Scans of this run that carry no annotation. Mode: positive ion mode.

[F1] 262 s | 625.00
(133.0862, 5%);(149.0235, 4%);(204.9812, 4%);(311.1830, 6%);(312.1952, 13%);(414.3323, 5%);(508.2993, 15%);(547.3323, 4%);(569.3142, 100%);(570.3173, 25%);(571.3203, 6%);(585.2881, 9%);(620.3988, 33%);(621.4021, 11%)

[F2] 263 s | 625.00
(133.0864, 7%);(149.0240, 4%);(204.9811, 4%);(311.1830, 6%);(312.1944, 5%);(508.2996, 17%);(509.3020, 5%);(547.3328, 6%);(569.3135, 100%);(570.3183, 22%);(571.3176, 5%);(585.2885, 13%);(620.3990, 28%);(621.4018, 9%)

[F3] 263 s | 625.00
(89.0599, 3%);(133.0865, 6%);(177.1124, 3%);(311.1832, 3%);(508.2995, 12%);(509.3023, 3%);(547.3328, 6%);(569.3146, 100%);(570.3176, 22%);(571.3225, 5%);(585.2882, 11%);(586.2919, 3%);(620.3992, 12%);(621.4028, 4%)

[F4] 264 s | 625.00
(133.0863, 5%);(184.1334, 4%);(311.1830, 4%);(330.2062, 13%);(508.2991, 7%);(547.3328, 5%);(569.3141, 100%);(569.5553, 4%);(570.3171, 26%);(571.3199, 6%);(583.2941, 4%);(585.2880, 8%);(620.3983, 15%);(621.4014, 5%)

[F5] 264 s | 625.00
(100.1123, 7%);(184.1334, 11%);(282.1856, 12%);(311.1831, 11%);(328.1911, 9%);(330.2065, 46%);(331.2098, 10%);(421.2407, 9%);(435.2203, 7%);(569.3141, 100%);(570.3180, 25%);(585.2885, 9%);(620.3989, 28%);(621.4016, 9%)

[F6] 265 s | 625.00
(100.1125, 15%);(166.1228, 16%);(184.1333, 32%);(282.1858, 25%);(284.2220, 15%);(311.1823, 18%);(328.1906, 16%);(330.2065, 100%);(331.2092, 20%);(421.2408, 19%);(435.2205, 15%);(449.3090, 15%);(569.3143, 61%);(620.3984, 32%)

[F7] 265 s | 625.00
(100.1124, 21%);(166.1225, 24%);(184.1331, 49%);(282.1853, 25%);(284.2220, 25%);(311.1823, 28%);(328.1903, 17%);(330.2062, 100%);(331.2090, 21%);(421.2401, 29%);(435.2198, 20%);(449.3083, 23%);(569.3134, 23%);(620.3967, 21%)

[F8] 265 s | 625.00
(100.1123, 33%);(114.0916, 24%);(166.1227, 30%);(184.1333, 60%);(284.2220, 31%);(311.1830, 69%);(312.1912, 23%);(330.2063, 100%);(421.2404, 72%);(428.2787, 26%);(435.2199, 42%);(449.3089, 53%);(479.2462, 30%);(607.3674, 31%)

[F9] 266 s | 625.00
(100.1119, 28%);(114.0920, 23%);(184.1335, 32%);(273.1677, 26%);(311.1827, 85%);(312.1906, 24%);(330.2055, 50%);(421.2408, 100%);(428.2785, 26%);(435.2200, 52%);(449.3089, 83%);(465.2679, 24%);(479.2463, 25%);(607.3671, 29%)

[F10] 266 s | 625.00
(100.1125, 22%);(112.1126, 23%);(114.0916, 23%);(273.1674, 27%);(311.1828, 77%);(330.2058, 28%);(347.2045, 19%);(421.2411, 93%);(428.2799, 29%);(435.2199, 59%);(449.3098, 100%);(450.3121, 24%);(465.2679, 31%);(607.3679, 25%)

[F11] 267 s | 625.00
(100.1125, 25%);(112.1125, 27%);(114.0920, 24%);(273.1673, 34%);(311.1826, 65%);(330.2048, 23%);(421.2406, 82%);(428.2796, 45%);(435.2201, 70%);(449.3091, 100%);(450.3120, 22%);(465.2673, 39%);(607.3671, 26%);(619.3675, 22%)

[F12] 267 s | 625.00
(100.1125, 40%);(112.1123, 40%);(114.0917, 28%);(273.1676, 40%);(311.1829, 80%);(347.2033, 26%);(421.2406, 99%);(428.2792, 69%);(435.2198, 88%);(449.3091, 100%);(465.2666, 38%);(479.2477, 28%);(607.3676, 35%);(619.3661, 28%)

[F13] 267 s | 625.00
(100.1122, 35%);(112.1125, 32%);(114.0918, 24%);(172.0868, 24%);(198.0668, 27%);(273.1668, 25%);(311.1826, 66%);(347.2046, 25%);(414.3321, 24%);(421.2407, 100%);(428.2794, 39%);(435.2204, 68%);(449.3085, 55%);(607.3666, 26%)

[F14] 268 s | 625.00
(100.1121, 39%);(112.1121, 26%);(114.0918, 23%);(172.0869, 20%);(198.0662, 22%);(273.1671, 23%);(311.1827, 52%);(326.1745, 27%);(347.2039, 22%);(414.3321, 34%);(421.2407, 100%);(435.2198, 51%);(449.3076, 35%);(607.3666, 20%)

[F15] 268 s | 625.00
(100.1123, 51%);(112.1124, 28%);(114.0918, 29%);(169.0898, 21%);(273.1677, 38%);(284.1647, 30%);(311.1832, 48%);(326.1749, 48%);(347.2038, 22%);(414.3323, 43%);(421.2408, 100%);(435.2211, 63%);(449.3081, 49%);(607.3671, 23%)

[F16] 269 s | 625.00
(100.1123, 69%);(112.1123, 35%);(114.0918, 32%);(169.0893, 37%);(273.1678, 72%);(284.1650, 60%);(311.1826, 45%);(326.1751, 58%);(414.3322, 37%);(421.2414, 100%);(435.2205, 66%);(449.3087, 86%);(613.3383, 39%);(619.3674, 28%)

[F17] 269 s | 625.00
(100.1123, 57%);(112.1125, 32%);(114.0918, 27%);(169.0892, 38%);(273.1677, 88%);(284.1649, 58%);(311.1826, 33%);(326.1749, 36%);(421.2413, 80%);(435.2200, 55%);(449.3089, 80%);(613.3397, 100%);(614.3442, 30%);(619.3677, 25%)

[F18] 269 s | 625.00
(100.1125, 19%);(112.1126, 14%);(114.0918, 11%);(169.0894, 12%);(273.1679, 40%);(284.1653, 20%);(311.1826, 15%);(421.2412, 43%);(422.2452, 9%);(435.2203, 26%);(449.3095, 22%);(613.3407, 100%);(614.3441, 27%);(619.3687, 8%)

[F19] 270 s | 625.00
(100.1123, 7%);(112.1121, 7%);(114.0913, 6%);(133.0871, 6%);(273.1679, 26%);(284.1651, 6%);(296.2009, 13%);(311.1828, 10%);(421.2412, 33%);(422.2451, 7%);(435.2198, 19%);(613.3403, 100%);(614.3447, 28%);(615.3463, 7%)

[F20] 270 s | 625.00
(112.1124, 5%);(133.0870, 6%);(273.1676, 21%);(296.2012, 68%);(297.2041, 16%);(311.1827, 6%);(421.2409, 26%);(422.2451, 5%);(435.2202, 15%);(588.4093, 6%);(591.3586, 6%);(613.3400, 100%);(614.3441, 28%);(615.3460, 7%)

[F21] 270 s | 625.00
(133.0861, 5%);(264.1747, 6%);(273.1677, 18%);(281.1777, 5%);(296.2005, 64%);(297.2084, 18%);(340.2278, 6%);(421.2411, 18%);(435.2199, 11%);(588.4097, 6%);(591.3589, 5%);(613.3403, 100%);(614.3439, 27%);(615.3451, 7%)

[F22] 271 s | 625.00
(194.0967, 5%);(195.1039, 3%);(264.1752, 5%);(273.1678, 8%);(281.1778, 5%);(296.2015, 100%);(297.2041, 20%);(298.2076, 3%);(340.2279, 3%);(421.2410, 8%);(435.2206, 4%);(613.3404, 46%);(614.3442, 13%);(615.3463, 3%)

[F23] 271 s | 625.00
(194.0966, 4%);(195.1035, 2%);(264.1749, 4%);(273.1681, 5%);(281.1775, 4%);(296.2014, 100%);(297.2051, 21%);(298.2077, 2%);(421.2412, 4%);(613.3406, 27%);(614.3444, 8%)

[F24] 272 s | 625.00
(194.0968, 3%);(264.1751, 3%);(273.1680, 3%);(281.1779, 3%);(296.2010, 100%);(297.2048, 21%);(613.3407, 27%);(614.3444, 8%)

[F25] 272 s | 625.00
(194.0970, 2%);(264.1755, 2%);(273.1678, 3%);(281.1781, 2%);(296.2013, 100%);(297.2054, 21%);(613.3407, 27%);(614.3454, 7%)

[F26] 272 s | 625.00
(133.0865, 2%);(273.1678, 3%);(294.1855, 3%);(296.2013, 100%);(297.2043, 19%);(298.2070, 2%);(591.3586, 2%);(613.3409, 51%);(614.3444, 14%);(615.3465, 3%)

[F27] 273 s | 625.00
(133.0869, 5%);(195.1053, 6%);(227.1072, 4%);(273.1680, 6%);(294.1856, 25%);(295.1883, 6%);(296.2013, 100%);(297.2042, 22%);(391.2089, 4%);(395.2903, 7%);(591.3592, 5%);(613.3405, 86%);(614.3440, 24%);(615.3462, 6%)

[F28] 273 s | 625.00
(195.1053, 16%);(269.1903, 9%);(273.1679, 11%);(294.1856, 100%);(295.1883, 23%);(296.2007, 97%);(297.2029, 22%);(377.2793, 9%);(391.2089, 20%);(395.2903, 21%);(413.3007, 10%);(449.3089, 11%);(613.3405, 96%);(614.3438, 25%)

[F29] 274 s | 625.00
(114.0920, 9%);(195.1059, 16%);(269.1902, 14%);(273.1683, 9%);(294.1855, 100%);(295.1885, 22%);(296.2002, 34%);(297.1994, 9%);(391.2092, 29%);(395.2906, 16%);(413.3008, 8%);(449.3091, 13%);(613.3404, 31%);(614.3432, 8%)

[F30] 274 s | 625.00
(114.0919, 13%);(195.1069, 17%);(251.1781, 13%);(269.1904, 23%);(273.1678, 13%);(294.1854, 100%);(295.1881, 22%);(296.1996, 20%);(337.2096, 13%);(391.2095, 51%);(395.2897, 13%);(449.3096, 24%);(613.3395, 13%);(621.3826, 14%)

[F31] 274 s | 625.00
(114.0919, 26%);(195.1078, 20%);(208.1147, 21%);(269.1905, 35%);(273.1681, 29%);(277.1468, 18%);(294.1855, 100%);(295.1877, 24%);(296.2006, 20%);(337.2101, 20%);(391.2098, 78%);(436.2782, 21%);(449.3098, 72%);(621.3835, 40%)

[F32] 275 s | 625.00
(114.0915, 26%);(149.0236, 19%);(208.1133, 24%);(269.1899, 22%);(273.1680, 35%);(277.1468, 20%);(294.1858, 50%);(391.2104, 49%);(436.2780, 20%);(449.3100, 100%);(450.3128, 23%);(465.2676, 19%);(621.3827, 65%);(622.3854, 21%)

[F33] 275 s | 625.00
(114.0919, 29%);(149.0234, 20%);(208.1127, 24%);(273.1678, 36%);(282.1861, 25%);(294.1848, 25%);(330.2066, 43%);(391.2112, 28%);(449.3101, 100%);(450.3113, 23%);(465.2676, 29%);(527.4169, 27%);(621.3834, 98%);(622.3866, 31%)

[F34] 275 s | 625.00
(114.0916, 19%);(273.1675, 15%);(282.1855, 58%);(296.2005, 18%);(330.2066, 100%);(331.2088, 22%);(395.2898, 14%);(430.2951, 15%);(449.3092, 38%);(465.2679, 23%);(479.2467, 18%);(527.4164, 19%);(621.3825, 63%);(622.3854, 21%)

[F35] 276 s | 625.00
(114.0922, 8%);(282.1854, 60%);(283.1874, 12%);(296.2007, 12%);(330.2067, 100%);(331.2094, 21%);(395.2906, 11%);(430.2950, 10%);(449.3086, 8%);(465.2664, 12%);(479.2464, 9%);(527.4163, 7%);(621.3826, 26%);(622.3861, 8%)

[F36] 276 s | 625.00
(114.0920, 6%);(282.1859, 57%);(283.1891, 12%);(296.2013, 14%);(330.2069, 100%);(331.2098, 21%);(395.2903, 11%);(413.2998, 7%);(430.2953, 9%);(458.2534, 6%);(465.2672, 10%);(479.2469, 7%);(621.3842, 19%);(622.3867, 6%)

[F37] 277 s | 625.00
(186.0920, 9%);(282.1855, 56%);(283.1877, 12%);(296.2010, 19%);(330.2067, 100%);(331.2096, 21%);(377.2797, 9%);(395.2905, 17%);(414.3294, 9%);(430.2951, 9%);(465.2668, 18%);(479.2470, 9%);(621.3833, 26%);(622.3877, 8%)

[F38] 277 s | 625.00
(282.1859, 56%);(283.1882, 12%);(296.2012, 32%);(330.2068, 100%);(331.2096, 21%);(377.2799, 16%);(395.2910, 30%);(413.3002, 13%);(414.3291, 15%);(430.2952, 12%);(465.2671, 31%);(479.2467, 18%);(621.3839, 60%);(622.3862, 19%)

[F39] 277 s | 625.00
(112.1122, 16%);(114.0918, 14%);(282.1860, 30%);(296.2014, 28%);(330.2066, 55%);(377.2797, 20%);(395.2902, 33%);(414.3294, 15%);(465.2669, 35%);(474.2495, 17%);(479.2462, 30%);(527.4171, 16%);(621.3835, 100%);(622.3868, 32%)

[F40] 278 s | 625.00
(112.1124, 18%);(200.0714, 15%);(211.1120, 15%);(296.2008, 16%);(330.2052, 20%);(377.2801, 17%);(395.2909, 25%);(448.2788, 12%);(465.2671, 28%);(474.2492, 14%);(479.2467, 35%);(527.4163, 15%);(621.3835, 100%);(622.3866, 32%)

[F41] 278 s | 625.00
(112.1122, 23%);(114.0918, 13%);(149.0237, 15%);(200.0710, 20%);(211.1120, 23%);(315.1954, 14%);(377.2792, 14%);(395.2905, 18%);(465.2668, 41%);(479.2465, 39%);(499.2294, 17%);(527.4164, 14%);(621.3831, 100%);(622.3860, 33%)

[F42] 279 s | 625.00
(112.1119, 23%);(149.0235, 14%);(199.0314, 15%);(200.0709, 19%);(211.1117, 34%);(315.1953, 21%);(328.1912, 14%);(428.2781, 14%);(465.2666, 57%);(479.2466, 33%);(499.2300, 26%);(527.4168, 15%);(621.3829, 100%);(622.3865, 31%)

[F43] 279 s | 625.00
(112.1124, 20%);(133.0867, 14%);(149.0239, 14%);(199.0314, 18%);(200.0709, 14%);(211.1119, 34%);(315.1955, 20%);(428.2793, 15%);(465.2668, 55%);(479.2468, 25%);(499.2296, 23%);(527.4167, 14%);(621.3832, 100%);(622.3870, 33%)

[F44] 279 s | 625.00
(112.1123, 13%);(133.0872, 13%);(149.0238, 14%);(199.0313, 18%);(211.1118, 20%);(315.1944, 12%);(396.2527, 15%);(428.2791, 12%);(465.2664, 44%);(466.2738, 12%);(479.2461, 22%);(499.2296, 14%);(621.3831, 100%);(622.3857, 31%)

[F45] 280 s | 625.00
(133.0863, 15%);(149.0235, 18%);(165.0705, 12%);(199.0311, 22%);(200.0714, 12%);(211.1116, 12%);(227.1072, 12%);(305.1002, 14%);(329.1751, 12%);(396.2537, 13%);(465.2665, 45%);(479.2460, 22%);(621.3831, 100%);(622.3867, 32%)

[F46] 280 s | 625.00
(133.0866, 30%);(149.0232, 22%);(165.0701, 18%);(199.0311, 41%);(227.1067, 18%);(305.0998, 16%);(329.1749, 19%);(463.2333, 17%);(465.2670, 72%);(466.2720, 18%);(479.2462, 33%);(491.2281, 17%);(621.3831, 100%);(622.3862, 31%)

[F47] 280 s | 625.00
(133.0865, 40%);(149.0237, 23%);(165.0697, 21%);(177.1125, 21%);(199.0309, 52%);(227.1066, 21%);(335.1252, 18%);(465.2664, 100%);(466.2702, 23%);(479.2461, 43%);(525.2874, 21%);(562.3923, 20%);(621.3825, 84%);(622.3858, 26%)

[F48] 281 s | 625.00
(114.0916, 18%);(133.0868, 27%);(149.0241, 18%);(165.0707, 20%);(199.0311, 36%);(209.0974, 16%);(227.1071, 27%);(335.1245, 15%);(465.2673, 100%);(466.2717, 21%);(479.2467, 60%);(562.3939, 35%);(621.3837, 62%);(622.3871, 21%)

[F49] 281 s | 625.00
(114.0914, 22%);(133.0867, 16%);(149.0238, 20%);(165.0703, 19%);(199.0315, 19%);(209.0970, 20%);(227.1069, 35%);(324.1792, 16%);(465.2673, 100%);(466.2715, 20%);(479.2465, 65%);(562.3938, 68%);(563.3961, 20%);(621.3835, 47%)

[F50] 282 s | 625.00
(114.0919, 22%);(149.0238, 22%);(165.0699, 17%);(209.0973, 24%);(227.1072, 37%);(365.1930, 14%);(465.2675, 100%);(466.2710, 21%);(479.2468, 56%);(493.2262, 13%);(535.3466, 13%);(562.3939, 76%);(563.3971, 24%);(621.3836, 24%)

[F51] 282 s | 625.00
(112.1126, 13%);(114.0920, 21%);(149.0242, 20%);(165.0703, 14%);(209.0973, 23%);(227.1073, 38%);(305.1007, 13%);(365.1933, 16%);(465.2678, 100%);(466.2715, 20%);(479.2467, 44%);(527.4172, 19%);(562.3941, 59%);(563.3975, 18%)

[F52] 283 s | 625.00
(114.0915, 24%);(149.0236, 30%);(165.0707, 21%);(209.0966, 33%);(227.1068, 49%);(305.1001, 19%);(311.1987, 22%);(365.1935, 21%);(465.2671, 100%);(466.2720, 22%);(479.2470, 45%);(527.4157, 25%);(562.3939, 50%);(563.3970, 16%)

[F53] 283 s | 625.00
(112.1125, 26%);(114.0918, 36%);(149.0240, 49%);(165.0699, 32%);(200.0711, 27%);(209.0969, 56%);(227.1074, 83%);(305.1003, 29%);(311.1991, 48%);(365.1935, 33%);(465.2669, 100%);(479.2468, 50%);(527.4168, 28%);(562.3934, 51%)

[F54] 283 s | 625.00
(114.0920, 50%);(149.0235, 53%);(165.0702, 43%);(200.0713, 38%);(209.0965, 78%);(227.1070, 100%);(305.1007, 38%);(311.1998, 86%);(312.2004, 30%);(353.1725, 32%);(365.1937, 40%);(465.2668, 60%);(479.2474, 44%);(562.3913, 62%)

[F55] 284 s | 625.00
(114.0916, 42%);(149.0237, 43%);(165.0703, 40%);(200.0712, 38%);(209.0964, 71%);(227.1075, 100%);(305.1007, 31%);(311.2003, 99%);(312.2023, 28%);(337.2097, 29%);(353.1730, 32%);(365.1939, 37%);(436.2791, 30%);(562.3924, 79%)

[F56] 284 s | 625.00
(112.1125, 20%);(114.0917, 33%);(149.0239, 28%);(165.0703, 33%);(166.0770, 20%);(200.0711, 35%);(209.0967, 61%);(227.1070, 84%);(311.2000, 100%);(312.2018, 27%);(353.1730, 29%);(365.1937, 35%);(562.3922, 79%);(563.3947, 24%)

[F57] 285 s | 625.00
(114.0915, 36%);(149.0237, 25%);(165.0702, 42%);(166.0770, 24%);(200.0709, 55%);(209.0966, 79%);(227.1070, 100%);(311.1999, 99%);(312.2018, 30%);(353.1729, 40%);(365.1936, 48%);(527.4167, 26%);(562.3931, 92%);(563.3958, 28%)

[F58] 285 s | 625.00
(114.0918, 36%);(165.0703, 42%);(200.0712, 69%);(209.0963, 77%);(227.1071, 100%);(294.1858, 23%);(311.1989, 57%);(317.1981, 25%);(353.1725, 43%);(365.1937, 55%);(369.1675, 28%);(509.2926, 27%);(527.4164, 35%);(562.3928, 72%)

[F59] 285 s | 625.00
(114.0917, 17%);(165.0700, 19%);(200.0711, 34%);(209.0967, 42%);(227.1069, 50%);(294.1858, 100%);(295.1855, 32%);(296.1987, 17%);(353.1725, 23%);(365.1933, 29%);(369.1678, 15%);(509.2937, 15%);(527.4159, 16%);(562.3930, 33%)

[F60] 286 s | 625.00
(114.0917, 4%);(165.0701, 5%);(194.0966, 12%);(200.0711, 5%);(209.0975, 9%);(227.1075, 11%);(294.1861, 100%);(295.1886, 24%);(296.1988, 9%);(353.1739, 5%);(365.1941, 5%);(509.2941, 4%);(562.3932, 7%);(580.3834, 4%)

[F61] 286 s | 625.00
(165.0699, 4%);(194.0967, 24%);(195.1020, 6%);(208.1126, 6%);(209.0981, 7%);(227.1073, 8%);(279.1623, 4%);(294.1865, 100%);(295.1901, 23%);(296.1988, 8%);(353.1728, 3%);(509.2929, 5%);(562.3934, 6%);(580.3845, 5%)

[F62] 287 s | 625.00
(194.0968, 16%);(195.1019, 4%);(208.1125, 4%);(209.0992, 3%);(227.1073, 3%);(279.1625, 3%);(294.1861, 100%);(295.1891, 22%);(296.1969, 5%);(509.2934, 3%);(562.3925, 3%);(580.3847, 3%)

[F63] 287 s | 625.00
(194.0970, 12%);(195.1019, 3%);(208.1126, 3%);(279.1625, 2%);(294.1856, 100%);(295.1884, 21%);(296.1979, 5%);(366.1839, 2%);(562.3934, 2%);(580.3845, 2%)

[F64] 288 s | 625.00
(194.0967, 7%);(208.1124, 2%);(294.1856, 100%);(295.1893, 21%);(296.1974, 4%);(337.1419, 2%);(366.1834, 13%);(367.1872, 3%);(368.1813, 4%);(369.1745, 2%);(523.2745, 2%);(562.3941, 5%)

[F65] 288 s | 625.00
(194.0970, 11%);(208.1129, 5%);(294.1860, 100%);(295.1887, 21%);(337.1419, 13%);(362.1915, 6%);(366.1837, 46%);(367.1876, 10%);(368.1812, 15%);(474.2491, 8%);(509.2932, 8%);(523.2744, 8%);(562.3945, 21%);(563.3967, 6%)

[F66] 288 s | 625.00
(294.1859, 100%);(295.1884, 22%);(337.1419, 51%);(362.1909, 15%);(365.1937, 13%);(366.1841, 78%);(367.1878, 16%);(368.1814, 24%);(450.2939, 19%);(474.2491, 30%);(509.2937, 28%);(523.2743, 21%);(562.3940, 54%);(563.3979, 17%)

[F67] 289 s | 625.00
(114.0918, 18%);(294.1858, 69%);(315.1604, 21%);(337.1418, 100%);(365.1935, 29%);(366.1844, 59%);(368.1810, 19%);(450.2931, 35%);(474.2491, 48%);(509.2934, 49%);(523.2752, 30%);(527.4164, 27%);(562.3942, 71%);(563.3971, 21%)

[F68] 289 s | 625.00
(114.0923, 20%);(140.0708, 22%);(294.1859, 38%);(315.1613, 21%);(337.1416, 100%);(338.1458, 19%);(365.1943, 31%);(366.1863, 27%);(450.2932, 46%);(474.2499, 33%);(509.2935, 54%);(523.2742, 28%);(527.4162, 24%);(562.3942, 54%)

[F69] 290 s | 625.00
(114.0920, 24%);(140.0707, 35%);(145.0760, 23%);(294.1859, 36%);(296.2008, 28%);(315.1603, 22%);(337.1416, 100%);(365.1935, 36%);(450.2932, 75%);(474.2491, 20%);(509.2932, 69%);(523.2756, 31%);(527.4165, 21%);(562.3935, 46%)

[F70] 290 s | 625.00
(114.0917, 27%);(118.0656, 23%);(140.0710, 35%);(145.0763, 28%);(294.1857, 31%);(296.2007, 45%);(337.1414, 88%);(365.1939, 40%);(428.2814, 23%);(450.2935, 100%);(451.2966, 24%);(509.2936, 89%);(523.2771, 36%);(562.3941, 47%)

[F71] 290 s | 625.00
(114.0917, 24%);(118.0654, 24%);(140.0708, 24%);(145.0764, 30%);(294.1855, 29%);(296.2010, 57%);(337.1415, 84%);(365.1936, 45%);(447.2373, 34%);(450.2938, 89%);(475.2345, 30%);(509.2934, 100%);(523.2751, 38%);(562.3939, 55%)

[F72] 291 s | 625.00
(145.0759, 22%);(294.1857, 28%);(296.2010, 52%);(315.1607, 21%);(337.1413, 100%);(365.1937, 48%);(428.2814, 23%);(447.2381, 74%);(450.2935, 56%);(475.2332, 62%);(509.2935, 78%);(515.2257, 21%);(523.2744, 36%);(562.3937, 51%)

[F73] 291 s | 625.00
(296.2013, 29%);(315.1606, 19%);(337.1415, 100%);(338.1450, 20%);(365.1940, 36%);(447.2380, 85%);(448.2430, 23%);(450.2939, 23%);(475.2333, 76%);(476.2369, 19%);(509.2936, 41%);(515.2258, 24%);(523.2733, 24%);(562.3941, 35%)

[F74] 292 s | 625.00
(315.1598, 17%);(337.1414, 91%);(338.1449, 19%);(365.1938, 28%);(428.2804, 15%);(447.2378, 100%);(448.2419, 26%);(450.2933, 16%);(475.2328, 87%);(476.2366, 24%);(509.2934, 30%);(515.2253, 29%);(523.2732, 20%);(562.3938, 31%)

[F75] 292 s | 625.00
(315.1606, 9%);(337.1416, 47%);(338.1448, 9%);(365.1942, 18%);(428.2808, 12%);(447.2379, 100%);(448.2415, 27%);(450.2935, 15%);(475.2332, 83%);(476.2368, 22%);(509.2937, 24%);(515.2256, 28%);(523.2736, 13%);(562.3936, 18%)

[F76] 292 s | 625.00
(337.1419, 17%);(365.1942, 14%);(428.2810, 8%);(447.2385, 100%);(448.2422, 26%);(450.2944, 14%);(475.2336, 86%);(476.2372, 23%);(477.2379, 6%);(509.2942, 18%);(515.2260, 30%);(516.2296, 7%);(523.2748, 9%);(562.3932, 8%)

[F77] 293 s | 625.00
(337.1416, 6%);(365.1939, 15%);(428.2815, 8%);(447.2382, 100%);(448.2413, 26%);(449.2447, 5%);(450.2940, 15%);(475.2333, 87%);(476.2366, 23%);(477.2384, 5%);(509.2939, 16%);(515.2255, 31%);(516.2292, 8%);(523.2748, 7%)

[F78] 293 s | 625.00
(114.0920, 6%);(356.2224, 6%);(365.1944, 20%);(428.2812, 12%);(447.2383, 100%);(448.2419, 26%);(450.2943, 23%);(451.2974, 6%);(475.2336, 89%);(476.2369, 23%);(509.2939, 18%);(515.2260, 30%);(516.2293, 8%);(523.2756, 9%)

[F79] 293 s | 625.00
(114.0918, 11%);(330.2073, 11%);(356.2231, 11%);(365.1939, 30%);(428.2809, 24%);(447.2384, 100%);(448.2417, 26%);(450.2944, 47%);(451.2968, 12%);(475.2329, 87%);(476.2375, 23%);(509.2940, 22%);(515.2261, 30%);(523.2770, 16%)

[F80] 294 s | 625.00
(114.0918, 19%);(225.0921, 16%);(330.2068, 25%);(365.1941, 32%);(412.2849, 18%);(428.2821, 32%);(447.2383, 63%);(448.2417, 16%);(450.2944, 100%);(451.2972, 23%);(475.2334, 56%);(509.2937, 16%);(515.2260, 18%);(523.2802, 22%)

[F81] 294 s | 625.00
(114.0920, 16%);(211.1119, 10%);(225.0929, 12%);(330.2070, 18%);(365.1940, 17%);(412.2848, 15%);(428.2851, 19%);(447.2383, 15%);(450.2943, 100%);(451.2979, 24%);(463.3263, 12%);(475.2341, 15%);(513.2113, 10%);(523.2795, 12%)

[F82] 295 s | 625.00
(114.0918, 14%);(211.1119, 12%);(225.0921, 7%);(233.2020, 9%);(311.1815, 7%);(312.1948, 7%);(330.2066, 11%);(365.1931, 11%);(384.2044, 9%);(412.2852, 16%);(428.2854, 12%);(450.2940, 100%);(451.2979, 24%);(463.3255, 11%)

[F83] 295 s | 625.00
(114.0919, 15%);(151.1231, 8%);(211.1115, 15%);(233.2025, 13%);(311.1820, 10%);(312.1952, 8%);(365.1947, 12%);(384.2051, 16%);(412.2856, 21%);(428.2825, 9%);(450.2943, 100%);(451.2973, 23%);(463.3253, 13%);(553.3192, 8%)

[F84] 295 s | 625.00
(114.0916, 21%);(133.0864, 16%);(151.1232, 17%);(211.1120, 29%);(233.2022, 30%);(340.2289, 17%);(365.1944, 20%);(384.2042, 40%);(412.2852, 36%);(428.2822, 16%);(450.2942, 100%);(451.2967, 22%);(553.3191, 20%);(569.3123, 18%)

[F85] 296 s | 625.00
(114.0920, 42%);(151.1232, 46%);(211.1121, 72%);(233.2023, 80%);(340.2285, 73%);(365.1944, 45%);(384.2050, 85%);(412.2852, 89%);(428.2801, 41%);(450.2940, 100%);(458.2532, 45%);(549.3621, 38%);(553.3205, 53%);(569.3130, 38%)

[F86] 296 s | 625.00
(114.0917, 31%);(151.1233, 40%);(211.1120, 65%);(233.2023, 70%);(294.1856, 38%);(312.1960, 33%);(340.2280, 89%);(384.2044, 42%);(412.2849, 100%);(428.2804, 39%);(450.2943, 31%);(458.2539, 37%);(553.3198, 37%);(567.2990, 31%)

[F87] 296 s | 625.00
(114.0918, 23%);(151.1233, 24%);(211.1122, 57%);(233.2017, 40%);(294.1856, 35%);(312.1956, 30%);(313.1835, 27%);(340.2278, 86%);(365.1942, 24%);(412.2848, 100%);(413.2889, 28%);(428.2797, 31%);(553.3203, 25%);(567.2994, 28%)

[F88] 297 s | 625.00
(114.0922, 20%);(211.1122, 47%);(233.2018, 20%);(294.1860, 23%);(312.1962, 23%);(313.1830, 19%);(340.2279, 100%);(341.2322, 24%);(365.1944, 19%);(412.2847, 72%);(413.2885, 19%);(428.2800, 18%);(553.3192, 27%);(567.3003, 25%)

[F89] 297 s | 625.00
(114.0916, 13%);(211.1123, 33%);(294.1857, 10%);(302.2114, 15%);(312.1947, 11%);(340.2278, 100%);(341.2318, 25%);(361.2200, 9%);(365.1937, 13%);(412.2854, 29%);(426.2155, 10%);(531.2203, 10%);(553.3193, 25%);(567.2985, 19%)

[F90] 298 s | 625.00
(114.0916, 13%);(186.0920, 8%);(211.1119, 31%);(302.2119, 21%);(311.1823, 8%);(312.1946, 7%);(340.2278, 100%);(341.2321, 24%);(361.2198, 8%);(365.1938, 11%);(412.2852, 14%);(549.3626, 7%);(553.3195, 29%);(567.2990, 20%)

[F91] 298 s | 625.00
(112.1126, 9%);(114.0918, 18%);(186.0919, 10%);(211.1123, 44%);(302.2122, 42%);(311.1826, 12%);(340.2278, 100%);(341.2325, 26%);(361.2201, 12%);(365.1936, 16%);(549.3627, 10%);(553.3203, 47%);(554.3239, 11%);(567.2993, 27%)

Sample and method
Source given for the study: cover crops
Preparation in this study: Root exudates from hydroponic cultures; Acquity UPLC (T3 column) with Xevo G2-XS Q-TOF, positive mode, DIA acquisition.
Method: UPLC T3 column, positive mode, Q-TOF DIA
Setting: hydroponic
Material: root exudate
Study: CoverCrop RootExudates LCMS/MS DIA
Accession: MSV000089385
